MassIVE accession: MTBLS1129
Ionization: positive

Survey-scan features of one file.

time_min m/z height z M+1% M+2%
10.60 199.947 6.4e3 - - -
10.60 859.612 5.9e3 - - -
10.60 223.987 5.6e3 - - -
10.60 797.073 3.5e3 - - -
10.61 603.533 2.6e4 1 47 -
10.61 700.525 2.5e4 - - -
10.61 731.607 2.3e4 - - -
10.61 730.539 2.2e4 - - -
10.61 594.486 2.2e4 1 34 -
10.61 392.777 2.1e4 - - -
10.61 426.318 2.0e4 - - -
10.61 502.325 2.0e4 - - -
10.61 601.517 1.9e4 1 37 -
10.61 716.515 1.9e4 - - -
10.61 410.763 1.8e4 2 38 -
10.61 390.763 1.8e4 - - -
10.61 380.266 1.8e4 2 43 -
10.61 776.554 1.8e4 1 62 -
10.61 702.541 1.8e4 - - -
10.61 575.502 1.7e4 1 39 -
10.61 386.761 1.7e4 - - -
10.61 750.043 1.6e4 - - -
10.61 404.783 1.6e4 - - -
10.61 743.585 1.5e4 - - -
10.61 394.749 1.4e4 2 46 -
10.61 383.788 1.3e4 2 60 -
10.61 339.220 1.3e4 - - -
10.61 477.755 1.3e4 - - -
10.61 403.766 1.3e4 - - -
10.61 382.242 1.2e4 - - -
10.61 361.272 1.2e4 - - -
10.61 364.262 1.2e4 - - -
10.61 476.312 1.2e4 - - -
10.61 405.786 1.2e4 2 53 -
10.61 395.758 1.1e4 - - -
10.61 701.538 1.1e4 - - -
10.61 408.771 1.1e4 - - -
10.61 772.053 1.0e4 - - -
10.61 689.561 1.0e4 1 53 -
10.61 797.622 1.0e4 - - -
10.61 464.242 9.8e3 - - -
10.61 490.811 9.7e3 - - -
10.61 422.226 9.5e3 - - -
10.61 456.763 9.5e3 2 55 -
10.61 753.537 9.2e3 - - -
10.61 843.524 9.1e3 - - -
10.61 461.802 8.9e3 - - -
10.61 362.758 8.6e3 - - -
10.61 823.524 8.4e3 - - -
10.61 346.259 8.4e3 - - -
10.61 605.553 8.4e3 - - -
10.61 806.084 8.3e3 - - -
10.61 331.844 8.3e3 - - -
10.61 583.505 8.1e3 - - -
10.61 377.740 7.8e3 - - -
10.61 822.636 7.7e3 - - -
10.61 369.741 7.4e3 - - -
10.61 763.048 7.4e3 - - -
10.61 775.039 7.1e3 - - -
10.61 868.538 7.0e3 - - -
10.61 599.500 6.1e3 - - -
10.61 803.515 6.1e3 - - -
10.61 360.848 6.1e3 - - -
10.61 788.042 6.1e3 - - -
10.61 382.751 5.9e3 - - -
10.61 497.194 5.7e3 - - -
10.61 360.219 5.5e3 - - -
10.61 620.501 5.3e3 - - -
10.61 758.042 5.1e3 - - -
10.61 401.875 3.9e3 - - -
10.61 343.285 2.5e4 2 47 -
10.61 577.519 2.1e4 1 37 -
10.61 627.535 1.6e4 - - -
10.61 472.732 1.4e4 2 63 -
10.61 421.230 1.4e4 - - -
10.61 378.746 1.1e4 - - -
10.61 370.244 9.1e3 2 73 -
10.61 391.276 7.6e3 - - -
10.61 564.405 5.8e3 - - -
10.61 522.388 5.4e3 - - -
10.61 472.232 5.0e3 - - -
10.61 464.349 5.0e3 - - -
10.61 423.770 4.9e3 - - -
10.61 502.502 4.8e3 - - -
10.61 434.306 4.8e3 - - -
10.61 537.712 4.7e3 - - -
10.62 287.888 2.9e4 - - -
10.62 407.757 2.6e4 - - -
10.62 379.252 2.3e4 2 49 -
10.62 347.816 1.4e4 - - -
10.62 248.900 1.3e4 - - -
10.62 100.957 1.2e4 - - -
10.62 335.166 1.1e4 - - -
10.62 406.749 1.1e4 - - -
10.62 242.913 1.0e4 - - -
10.62 420.764 9.1e3 - - -
10.62 299.890 8.6e3 - - -
10.62 625.514 7.2e3 - - -
10.62 485.740 6.8e3 - - -
10.62 256.938 6.3e3 - - -
10.62 629.549 5.0e3 - - -
10.62 466.219 4.5e3 - - -
10.62 432.767 4.1e3 - - -
10.62 393.742 3.4e3 - - -
10.62 303.883 7.6e3 - - -
10.62 246.861 6.8e3 - - -
10.62 135.992 5.4e3 - - -
10.62 481.235 5.4e3 - - -
10.62 327.201 4.7e3 - - -
10.62 420.264 3.7e3 - - -
10.62 494.239 3.2e3 - - -
10.63 165.986 2.7e4 - - -
10.63 163.989 2.5e4 - - -
10.63 953.433 1.5e4 - - -
10.63 124.956 1.4e4 - - -
10.63 167.985 7.1e3 - - -
10.63 254.915 6.6e3 - - -
10.63 979.445 5.5e3 - - -
10.63 480.721 4.0e3 - - -
10.63 977.431 3.9e3 - - -
10.63 241.884 2.8e4 - - -
10.63 943.398 2.0e4 1 34 67
10.63 133.926 1.1e4 - - -
10.63 259.895 7.7e3 - - -
10.63 277.856 6.2e3 - - -
10.63 951.414 5.9e3 - - -
10.63 155.974 5.3e3 - - -
10.63 108.962 5.1e3 - - -
10.63 197.916 4.6e3 - - -
10.63 189.113 3.9e3 - - -
10.64 174.954 2.4e4 - - -
10.64 90.506 1.9e4 - - -
10.64 247.167 1.9e4 - - -
10.64 369.350 1.8e4 - - -
10.64 133.929 1.1e4 - - -
10.64 129.952 7.1e3 - - -
10.64 238.943 5.7e3 - - -
10.64 215.924 5.2e3 - - -
10.64 263.885 3.9e3 - - -
10.64 195.991 3.9e3 - - -
10.64 294.862 3.7e3 - - -
10.64 117.958 3.6e3 - - -
10.64 142.976 2.7e4 - - -
10.64 111.983 2.1e4 - - -
10.64 126.970 1.1e4 - - -
10.64 278.891 9.0e3 - - -
10.64 91.504 7.6e3 - - -
10.64 186.956 7.0e3 - - -
10.64 148.086 5.3e3 - - -
10.64 199.980 3.3e3 - - -
10.64 306.890 3.3e3 - - -
10.64 100.510 3.2e3 - - -
10.64 266.935 3.1e3 - - -
10.65 98.512 9.2e3 - - -
10.65 259.892 7.8e3 - - -
10.65 163.097 7.7e3 - - -
10.65 165.112 7.4e3 - - -
10.65 99.512 6.4e3 - - -
10.65 156.986 5.6e3 - - -
10.65 90.008 4.6e3 - - -
10.65 184.985 4.1e3 - - -
10.65 282.914 4.0e3 - - -
10.65 280.887 3.5e3 - - -
10.66 258.887 1.7e4 - - -
10.66 68.993 1.1e4 - - -
10.66 278.894 9.9e3 - - -
10.66 149.082 5.1e3 - - -
10.66 81.521 2.3e4 - - -
10.66 247.894 1.8e4 - - -
10.66 125.082 8.9e3 - - -
10.66 265.903 4.9e3 - - -
10.67 118.064 1.1e4 - - -
10.67 149.955 5.8e3 - - -
10.67 136.463 4.5e3 - - -
10.67 275.888 1.4e4 - - -
10.67 276.895 1.3e4 - - -
10.67 114.074 7.3e3 - - -
10.67 61.008 6.9e3 - - -
10.68 236.939 6.7e3 - - -
10.68 265.900 4.4e3 - - -
10.68 112.955 1.5e4 - - -
10.68 392.815 1.1e4 - - -
10.69 282.907 3.9e3 - - -
10.69 325.870 3.6e3 - - -
10.69 244.946 5.5e3 - - -
10.69 82.014 5.0e3 - - -
10.70 219.899 2.7e4 - - -
10.70 260.925 2.3e4 - - -
10.70 176.971 1.3e4 - - -
10.70 297.875 7.0e3 1 32 -
10.70 372.867 4.2e3 1 30 -
10.70 56.966 3.6e3 - - -
10.70 73.532 3.1e3 - - -
10.70 156.040 4.6e3 2 24 -
10.71 167.012 2.3e4 - - -
10.71 272.933 7.4e3 - - -
10.71 191.940 4.1e3 - - -
10.71 154.003 3.8e3 - - -
10.72 208.943 1.8e4 - - -
10.72 131.971 6.3e3 - - -
